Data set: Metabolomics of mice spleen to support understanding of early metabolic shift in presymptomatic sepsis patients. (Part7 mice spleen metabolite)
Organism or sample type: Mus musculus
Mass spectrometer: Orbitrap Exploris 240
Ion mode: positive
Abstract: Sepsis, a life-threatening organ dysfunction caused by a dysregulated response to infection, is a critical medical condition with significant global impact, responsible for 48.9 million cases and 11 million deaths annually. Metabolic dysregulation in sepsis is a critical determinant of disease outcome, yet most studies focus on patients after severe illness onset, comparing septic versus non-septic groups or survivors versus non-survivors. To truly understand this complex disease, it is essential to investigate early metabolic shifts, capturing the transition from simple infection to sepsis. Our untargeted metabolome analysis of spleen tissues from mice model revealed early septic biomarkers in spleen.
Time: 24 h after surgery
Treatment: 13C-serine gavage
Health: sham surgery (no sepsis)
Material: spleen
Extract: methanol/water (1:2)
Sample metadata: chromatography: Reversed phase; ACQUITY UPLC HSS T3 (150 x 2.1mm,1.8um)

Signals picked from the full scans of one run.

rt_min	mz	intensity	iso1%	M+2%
7.16	921.869	1.3e6	-	-
7.16	922.070	1.2e6	-	-
7.16	921.669	1.0e6	29	-
7.16	753.887	9.5e5	-	-
7.16	922.271	9.3e5	-	-
7.16	768.060	7.1e5	-	-
7.16	753.720	6.4e5	111	-
7.16	754.221	5.6e5	-	-
7.16	922.470	5.6e5	-	-
7.16	904.463	5.4e5	-	-
7.16	904.664	5.4e5	-	-
7.16	921.467	5.1e5	-	-
7.16	780.441	4.5e5	-	-
7.16	904.262	4.3e5	-	-
7.16	753.553	3.4e5	-	-
7.16	241.141	3.3e5	-	-
7.16	186.149	2.5e5	-	-
7.17	536.342	9.0e5	-	-
7.17	577.367	6.5e5	55	-
7.17	223.130	4.5e5	-	-
7.17	107.085	4.3e5	-	-
7.17	614.838	3.4e5	-	-
7.17	169.122	3.4e5	-	-
7.17	321.131	3.2e5	-	-
7.17	973.499	3.0e5	-	-
7.17	780.231	2.8e5	77	-
7.17	780.399	2.8e5	-	-
7.17	163.075	2.7e5	-	-
7.18	599.380	5.5e5	-	-
7.18	811.418	3.8e5	-	-
7.18	830.353	3.1e5	-	-
7.18	378.239	3.1e5	-	-
7.19	805.682	8.1e5	75	-
7.19	805.431	5.1e5	135	-
7.19	621.393	4.1e5	-	-
7.19	644.948	3.0e5	-	-
7.20	644.747	3.7e5	-	-
7.21	251.185	2.3e6	13	-
7.21	472.302	3.8e5	56	-
7.21	782.422	3.8e5	141	-
7.21	643.407	3.6e5	66	-
7.21	117.091	2.9e5	-	-
7.22	331.142	7.4e5	-	-
7.22	273.167	5.0e5	-	-
7.22	233.115	3.7e5	-	-
7.22	207.159	2.9e5	-	-
7.23	177.112	1.3e6	-	-
7.23	327.170	7.5e5	-	-
7.23	121.050	5.3e5	-	-
7.23	687.432	2.5e5	-	-
7.24	332.197	1.5e6	-	-
7.24	155.047	1.5e6	-	-
7.24	103.039	1.2e6	-	-
7.24	199.094	9.1e5	-	-
7.24	354.179	6.9e5	-	-
7.24	127.015	5.3e5	-	-
7.24	101.060	3.6e5	-	-
7.24	98.984	3.3e5	-	-
7.26	366.181	3.2e5	-	-
7.27	88.021	1.1e6	-	-
7.27	179.107	1.0e6	-	-
7.27	179.961	7.4e5	-	-
7.27	133.065	3.3e5	-	-
7.27	163.060	3.0e5	-	-
7.27	193.122	2.9e5	-	-
7.27	181.071	2.8e5	-	-
7.28	651.872	1.5e6	76	-
7.28	211.094	1.1e6	-	-
7.28	151.112	9.0e5	-	-
7.28	223.130	6.6e5	-	-
7.28	203.128	6.0e5	-	-
7.28	171.102	5.9e5	-	-
7.28	189.112	5.4e5	-	-
7.28	202.144	5.4e5	-	-
7.28	133.101	5.0e5	-	-
7.28	183.102	4.5e5	-	-
7.28	93.070	4.1e5	-	-
7.28	185.117	2.6e5	-	-
7.29	231.207	2.1e6	-	-
7.29	725.380	9.7e5	133	-
7.29	841.850	5.1e5	-	-
7.29	842.253	4.8e5	-	-
7.29	834.438	4.6e5	56	-
7.29	842.454	3.8e5	-	-
7.29	834.690	3.4e5	-	-
7.29	123.117	3.4e5	-	-
7.29	842.653	3.3e5	-	-
7.30	367.238	2.3e6	-	-
7.30	204.105	5.9e5	-	-
7.30	289.122	4.6e5	-	-
7.30	195.138	3.8e5	-	-
7.31	88.076	3.5e5	-	-
7.32	101.096	1.7e6	-	-
7.32	227.125	1.6e6	-	-
7.32	172.133	1.5e6	-	-
7.32	185.115	9.8e5	-	-
7.32	155.107	8.1e5	-	-
7.32	195.099	6.7e5	-	-
7.32	83.086	5.0e5	-	-
7.32	173.117	3.9e5	-	-
7.32	109.101	3.1e5	-	-
7.32	154.123	2.9e5	-	-
7.33	380.252	2.3e6	-	-
7.33	213.160	5.8e5	-	-
7.33	213.149	2.5e5	-	-
7.34	129.091	8.0e5	-	-
7.34	146.118	3.4e5	-	-
7.36	198.149	9.1e5	-	-
7.37	651.368	1.9e6	105	-
7.37	780.200	1.2e6	-	-
7.37	780.401	9.5e5	-	-
7.37	780.001	8.8e5	-	-
7.37	780.600	5.9e5	-	-
7.37	87.044	3.1e5	-	-
7.37	788.762	3.1e5	-	-
7.38	255.207	2.5e6	-	-
7.38	89.071	1.4e6	-	-
7.38	177.127	9.2e5	-	-
7.38	186.149	5.5e5	-	-
7.38	779.797	3.1e5	-	-
7.38	228.150	2.5e5	-	-
7.39	222.146	1.9e6	-	-
7.39	183.138	1.2e6	-	-
7.39	207.159	1.1e6	-	-
7.39	201.149	6.0e5	-	-
7.39	165.127	4.8e5	-	-
7.39	151.096	4.1e5	-	-
7.39	304.894	2.7e5	-	-
7.40	261.127	2.5e6	-	-
7.40	95.085	1.0e6	-	-
7.42	457.339	2.4e6	-	-
7.42	828.268	2.1e6	-	-
7.42	796.604	1.9e6	-	-
7.42	796.334	1.6e6	-	-
7.42	862.903	1.1e6	-	-
7.42	796.256	1.0e6	155	-
7.42	714.198	1.0e6	-	-
7.42	900.466	1.0e6	-	-
7.42	766.806	9.0e5	-	-
7.42	479.321	7.6e5	-	-
7.42	714.163	5.6e5	-	-
7.43	767.138	2.6e6	-	-
7.43	796.528	2.5e6	-	-
7.43	739.704	2.4e6	-	-
7.43	862.735	2.3e6	-	-
7.43	828.227	2.2e6	-	-
7.43	350.181	2.2e6	-	-
7.43	739.632	1.9e6	-	-
7.43	766.877	1.8e6	102	-
7.43	766.840	1.7e6	155	-
7.43	862.693	1.7e6	-	-
7.43	739.561	1.6e6	-	-
7.43	739.669	1.5e6	-	-
7.43	828.468	1.5e6	-	-
7.43	355.137	1.5e6	-	-
7.43	767.287	1.4e6	-	-
7.43	862.612	1.3e6	-	-
7.43	767.876	1.3e6	-	-
7.43	900.116	1.3e6	-	-
7.43	941.165	1.2e6	-	-
7.43	767.395	1.2e6	-	-
7.43	862.820	1.1e6	-	-
7.43	739.847	1.1e6	-	-
7.43	768.910	9.5e5	-	-
7.43	862.987	8.5e5	-	-
7.43	828.106	8.2e5	-	-
7.43	798.830	7.1e5	-	-
7.43	769.171	7.0e5	-	-
7.43	767.657	5.8e5	-	-
7.43	829.027	5.8e5	-	-
7.43	797.064	4.3e5	-	-
7.43	740.419	4.0e5	-	-
7.44	796.565	2.5e6	-	-
7.44	739.811	1.8e6	-	-
7.44	828.427	1.7e6	-	-
7.44	739.776	1.6e6	-	-
7.44	767.249	1.5e6	-	-
7.44	796.680	1.5e6	-	-
7.44	828.146	1.5e6	-	-
7.44	862.779	1.4e6	-	-
7.44	828.387	1.3e6	-	-
7.44	714.266	1.1e6	-	-
7.44	828.548	1.1e6	-	-
7.44	798.640	1.1e6	-	-
7.44	767.358	7.3e5	-	-
7.44	830.418	6.1e5	-	-
7.45	814.941	2.6e6	-	-
7.45	652.154	2.6e6	-	-
7.45	814.690	2.4e6	-	-
7.45	651.954	2.4e6	-	-
7.45	652.355	2.1e6	-	-
7.45	796.642	2.1e6	-	-
7.45	862.861	1.2e6	-	-
7.45	651.753	1.2e6	-	-
7.45	815.192	1.2e6	-	-
7.45	862.651	1.1e6	-	-
7.45	814.439	1.1e6	-	-
7.45	645.034	7.7e5	-	-
7.45	830.824	3.6e5	-	-
7.47	807.444	2.7e6	137	-
7.47	565.711	2.0e6	-	-
7.47	566.313	1.7e6	-	-
7.47	309.227	1.5e6	-	-
7.47	942.183	7.7e5	200	-
7.47	644.868	5.6e5	-	-
7.47	756.268	5.5e5	-	-
7.48	255.157	5.4e5	-	-
7.49	770.635	1.9e6	72	-
7.50	771.437	2.2e6	-	-
7.50	643.033	2.1e6	-	-
7.50	716.863	9.0e5	92	-
7.50	167.107	4.8e5	-	-
7.50	203.086	4.2e5	-	-
7.51	562.908	2.4e6	-	-
7.51	563.510	2.1e6	-	-
7.51	965.745	1.4e6	60	-
7.51	563.711	1.0e6	-	-
7.51	709.131	9.2e5	-	-
7.51	717.114	9.2e5	-	-
7.51	856.802	8.9e5	-	-
7.51	708.879	7.7e5	117	-
7.51	945.501	6.0e5	-	-
7.52	965.494	1.4e6	90	-
7.52	857.134	6.8e5	-	-
7.52	293.196	4.7e5	-	-
7.53	155.107	6.1e5	-	-
7.53	795.615	3.8e5	-	-
7.54	88.021	4.3e5	-	-
7.54	211.133	2.5e5	-	-
7.55	212.164	1.2e6	-	-
7.56	236.072	1.9e6	-	-
7.56	158.027	1.8e6	-	-
7.56	163.039	4.6e5	-	-
7.58	197.151	7.5e5	-	-
7.58	109.065	5.4e5	-	-
7.58	151.112	4.2e5	-	-
7.58	83.085	4.0e5	-	-
7.58	315.134	3.7e5	-	-
7.58	123.080	2.5e5	-	-
7.59	287.149	2.2e6	-	-
7.59	214.180	2.0e6	-	-
7.59	347.170	9.9e5	-	-
7.59	236.162	9.0e5	-	-
7.59	268.188	8.7e5	-	-
7.59	891.822	5.3e5	-	-
7.59	179.143	2.6e5	-	-
7.60	227.127	2.7e5	-	-
7.61	207.138	1.5e6	-	-
7.61	247.130	6.8e5	-	-
7.62	203.128	1.2e6	-	-
7.62	216.196	7.9e5	-	-
7.62	461.291	7.3e5	-	-
7.62	685.881	7.0e5	-	-
7.62	439.278	6.9e5	-	-
7.62	225.110	5.3e5	-	-
7.62	686.048	5.0e5	-	-
7.62	686.216	3.8e5	-	-
7.62	217.143	3.4e5	-	-
7.62	213.149	2.8e5	-	-
7.63	505.317	9.0e5	43	-
7.63	181.122	8.6e5	-	-
7.63	483.304	7.9e5	-	-
7.64	570.423	1.5e6	39	-
7.64	527.330	8.2e5	45	-
7.64	549.343	7.5e5	-	-
7.64	628.604	5.9e5	-	-
7.64	571.357	5.7e5	-	-
7.65	87.044	2.7e6	-	-
7.65	819.853	2.3e6	-	-
7.65	820.253	2.2e6	-	-
7.65	820.454	1.8e6	-	-
7.65	683.211	1.7e6	-	-
7.65	205.143	1.4e6	-	-
7.65	381.254	1.2e6	-	-
7.65	819.651	9.5e5	-	-
7.65	820.654	8.9e5	-	-
7.65	593.370	4.4e5	-	-
7.65	271.190	3.2e5	-	-
7.65	223.132	2.5e5	-	-
7.66	241.141	6.8e5	-	-
7.66	186.149	6.3e5	-	-
7.66	187.133	4.7e5	-	-
7.66	137.096	3.3e5	-	-
7.66	209.115	3.2e5	-	-
7.68	332.161	2.3e6	19	-
7.68	257.222	1.2e6	-	-
7.68	337.116	6.8e5	-	-
7.68	315.134	6.6e5	-	-
7.68	144.138	6.5e5	-	-
7.68	367.269	3.0e5	-	-
7.68	169.122	2.8e5	-	-
7.68	201.149	2.7e5	-	-
7.69	163.075	8.4e5	-	-
7.69	384.296	4.4e5	-	-
7.69	261.110	3.1e5	-	-
7.69	239.128	2.6e5	-	-
7.71	259.238	1.6e6	-	-
7.72	266.173	2.4e6	-	-
7.72	217.122	8.8e5	-	-
7.72	200.165	4.4e5	-	-
7.72	267.195	3.9e5	-	-
7.72	235.169	2.5e5	-	-
7.73	495.224	1.4e6	-	-
7.74	378.212	1.4e6	-	-
7.74	113.060	1.1e6	-	-
7.74	304.176	6.9e5	-	-
7.74	795.436	5.8e5	-	-
7.74	246.222	5.0e5	-	-
7.74	199.180	3.9e5	-	-
7.75	229.180	2.4e6	14	-
7.75	149.023	1.8e6	-	-
7.75	177.055	1.7e6	-	-
7.75	243.195	1.6e6	-	-
7.75	298.178	1.2e6	-	-
7.75	227.212	7.8e5	-	-
7.75	95.085	7.1e5	-	-
7.75	736.397	5.2e5	-	-
7.75	792.964	4.4e5	-	-
7.75	832.770	4.3e5	-	-
7.75	97.101	4.0e5	-	-
7.76	266.152	2.4e6	15	-
7.76	107.049	1.5e6	-	-
7.76	109.101	1.1e6	-	-
7.76	821.516	1.0e6	30	-
7.76	242.211	9.5e5	-	-
7.76	889.977	5.1e5	-	-
7.76	793.044	4.9e5	-	-
7.76	774.113	4.9e5	-	-
7.76	712.183	3.9e5	-	-
7.76	792.731	3.5e5	-	-
7.76	133.101	3.2e5	-	-
7.76	115.075	2.8e5	-	-
7.76	970.792	2.7e5	-	-
7.77	202.078	1.5e6	-	-
7.77	821.438	9.4e5	-	-
7.77	762.836	7.8e5	-	-
7.77	821.747	7.5e5	-	-
7.77	821.667	7.0e5	-	-
7.77	763.051	6.4e5	-	-
7.77	762.908	6.2e5	-	-
7.77	821.903	4.5e5	-	-
7.77	762.763	4.4e5	97	-
7.77	821.826	4.3e5	-	-
7.77	821.362	3.3e5	-	-
7.77	151.148	2.8e5	-	-
7.78	821.592	6.4e5	-	-
7.78	889.891	5.7e5	-	-
7.78	890.062	5.5e5	-	-
7.78	241.178	5.2e5	-	-
7.78	255.159	4.9e5	-	-
7.80	762.980	6.3e5	-	-
7.80	195.138	4.3e5	-	-
7.80	217.144	2.9e5	-	-
7.81	346.222	8.5e5	-	-
7.81	191.164	5.6e5	-	-
7.81	175.112	3.6e5	-	-
7.83	263.056	1.9e6	-	-
7.83	448.218	1.6e6	-	-
7.83	224.063	1.5e6	-	-
7.83	225.061	1.1e6	-	-
7.83	215.164	4.8e5	-	-
7.83	225.043	4.7e5	-	-
7.83	240.196	4.5e5	-	-
7.83	183.138	2.7e5	-	-
7.84	265.104	1.0e6	-	-
7.84	170.154	8.0e5	-	-
7.84	237.157	7.6e5	-	-
7.84	241.141	4.0e5	-	-
7.84	201.149	3.8e5	-	-
7.84	219.138	2.5e5	-	-
7.85	308.170	6.1e5	-	-
7.85	81.070	5.1e5	-	-
7.85	237.147	4.4e5	-	-
7.85	100.076	2.8e5	-	-
7.85	185.154	2.6e5	-	-
7.86	317.243	6.6e5	-	-
7.86	102.091	3.6e5	-	-
7.88	174.992	1.6e6	-	-
7.88	534.255	1.1e6	-	-
7.88	348.990	7.9e5	-	-
7.88	98.984	6.1e5	-	-
7.88	350.987	5.9e5	-	-
7.88	254.994	5.7e5	-	-
7.88	176.989	4.2e5	-	-
7.88	698.262	3.5e5	-	-
7.89	392.228	5.2e5	-	-
7.89	755.855	4.4e5	-	-
7.89	923.708	4.4e5	-	-
7.89	244.206	4.1e5	-	-
7.89	899.031	2.9e5	-	-
7.91	376.260	1.8e6	-	-
7.91	831.240	7.7e5	-	-
7.91	831.038	6.5e5	68	-
7.91	923.374	6.2e5	-	-
7.91	923.599	5.3e5	-	-
7.91	755.765	3.8e5	-	-
7.91	923.154	3.1e5	148	-
7.91	809.328	3.1e5	-	-
7.91	923.932	2.5e5	-	-
7.92	831.340	9.8e5	-	-
